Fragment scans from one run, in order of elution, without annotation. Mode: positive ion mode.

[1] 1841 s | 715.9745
183.9480; 2186
356.7671; 1512
357.8420; 4214
384.7780; 4841
386.1090; 1405
400.8610; 1648
426.7570; 2820
427.8130; 8018
441.9101; 1801
442.7870; 3264
469.0760; 3220
469.8260; 9463
470.4050; 1498
483.8401; 1407
484.8350; 4160
510.9531; 2742
511.8741; 10000
512.3961; 1450
515.8860; 6875
537.6591; 1694
538.1971; 1382
543.8790; 4170
564.7570; 5020
565.2550; 1459
579.7151; 2739
580.1120; 2859
592.9390; 3186
607.0441; 6284

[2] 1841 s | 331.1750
56.8930; 1006
83.0781; 403
85.0511; 498
90.9880; 1218
92.0560; 706
94.9731; 765
99.0480; 10000
108.0640; 871
109.0780; 568
135.0530; 475
137.0591; 485
149.1360; 502
228.9680; 1377
271.1631; 939
313.1631; 1010

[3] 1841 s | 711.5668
109.0370; 565
225.2381; 532
236.2930; 1298
237.2320; 748
264.2200; 9048
265.2510; 5791
570.6450; 10000
587.6641; 4106

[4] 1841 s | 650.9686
355.0400; 630
370.7780; 470
382.4370; 433
382.8490; 2035
383.1671; 541
384.7710; 460
388.2870; 499
396.8701; 620
398.9481; 445
400.8170; 1066
424.7410; 2217
426.9810; 502
439.8560; 904
442.9450; 490
466.3721; 983
466.7961; 4919
467.4160; 869
481.6730; 752
482.1130; 426
508.1011; 861
508.8271; 5732
523.8640; 2996
541.1880; 656
551.0621; 10000
555.8491; 699
579.3610; 578
583.0020; 2212

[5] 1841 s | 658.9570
136.1111; 820
151.1651; 784
409.4450; 1323
409.8980; 2712
423.7640; 1490
424.9680; 1901
428.7640; 682
439.0750; 926
439.7410; 634
451.5121; 3003
451.8921; 3843
457.5270; 999
466.8671; 1945
480.7700; 1504
481.2231; 933
481.7890; 710
492.8480; 1340
493.8120; 4048
494.2040; 995
507.8871; 1537
508.8040; 7661
523.1130; 2568
535.9950; 10000
558.6940; 864
575.0530; 685
575.8470; 672
617.7191; 3945
618.0540; 3293

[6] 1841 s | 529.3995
86.0860; 486
102.1270; 683
184.0291; 10000
258.0740; 439
511.3470; 1915

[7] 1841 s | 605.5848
66.9660; 561
69.0830; 588
71.0400; 514
81.0011; 1134
85.1070; 587
97.1350; 847
109.1191; 807
111.1450; 599
135.1430; 641
225.2530; 525
258.0020; 625
265.2100; 769
272.1480; 457
299.2570; 9369
346.3521; 10000
364.2640; 582
365.2580; 1150
422.3950; 404
570.6061; 8316
587.6310; 5508

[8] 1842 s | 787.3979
125.9630; 465
183.9270; 10000
264.2501; 637
586.6511; 450
769.7280; 453

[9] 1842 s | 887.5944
86.0850; 995
95.0990; 405
104.0790; 884
184.1260; 3428
185.1691; 532
264.2460; 1234
267.0381; 1005
267.9601; 598
284.0040; 10000
341.2991; 769
364.3551; 884
536.2690; 950
544.4180; 580
586.5910; 3469
604.6450; 1384
604.9520; 500
620.4620; 567
621.4821; 1456
774.5190; 1536
828.6310; 1741
841.2570; 446
851.7541; 548
869.7480; 995

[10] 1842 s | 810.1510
86.0721; 548
184.0780; 10000
627.6381; 1858
751.6370; 1299

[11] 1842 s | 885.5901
86.0760; 2109
104.1100; 2433
184.0981; 10000
260.8900; 621
264.1620; 799
281.9971; 1148
283.9710; 6113
308.0911; 560
512.1550; 1587
571.1990; 414
583.3171; 584
620.5941; 2228
621.0450; 469
642.3521; 548
790.5041; 809
808.4940; 536
867.5060; 3838
867.9170; 512

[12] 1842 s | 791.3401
184.0741; 10000
185.0580; 1396
186.0601; 1705
187.0660; 554
314.3210; 505
315.3620; 969

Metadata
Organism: Homo sapiens
MS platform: Orbitrap Eclipse
Method: MS/MS in quadrupole linear ion trap
Material: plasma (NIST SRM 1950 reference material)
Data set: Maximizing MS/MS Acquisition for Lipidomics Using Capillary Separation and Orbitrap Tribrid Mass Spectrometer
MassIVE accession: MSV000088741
